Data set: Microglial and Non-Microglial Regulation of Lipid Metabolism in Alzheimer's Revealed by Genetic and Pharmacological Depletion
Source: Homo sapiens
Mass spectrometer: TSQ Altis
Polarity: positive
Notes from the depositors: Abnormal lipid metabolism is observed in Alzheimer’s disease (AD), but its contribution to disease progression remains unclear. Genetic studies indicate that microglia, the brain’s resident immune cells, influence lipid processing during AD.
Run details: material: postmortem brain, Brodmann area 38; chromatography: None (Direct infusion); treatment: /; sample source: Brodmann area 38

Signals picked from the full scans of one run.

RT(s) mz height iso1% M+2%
6 872.1 1.2e5 - -
8 989.8 2.3e5 - -
8 875.4 2.2e5 - -
8 744.0 1.9e5 - -
9 659.2 2.3e5 - -
9 967.1 2.2e5 - -
9 507.9 1.9e5 - -
9 999.0 1.8e5 - -
10 899.1 2.1e5 - -
10 943.6 2.0e5 - -
10 828.3 1.8e5 - -
11 972.9 2.0e5 - -
11 637.7 2.0e5 - -
12 660.4 2.4e5 - -
12 622.5 2.4e5 - -
12 977.5 2.3e5 - -
12 578.3 2.2e5 - -
12 940.3 2.1e5 - -
12 943.1 2.1e5 - -
12 560.6 2.1e5 - -
12 952.6 2.0e5 - -
12 827.1 2.0e5 - -
12 579.8 1.8e5 - -
13 939.5 2.1e5 - -
14 561.5 2.2e5 - -
14 671.0 2.0e5 - -
14 974.6 2.0e5 - -
14 896.9 1.9e5 - -
14 542.5 1.8e5 - -
15 687.0 2.3e5 - -
15 888.3 2.0e5 - -
15 612.9 2.0e5 - -
15 870.9 1.9e5 - -
15 894.0 1.9e5 - -
15 961.2 1.4e5 - -
16 707.1 2.3e5 - -
16 911.4 2.3e5 - -
16 922.7 2.2e5 - -
16 954.0 2.0e5 - -
17 619.5 2.3e5 - -
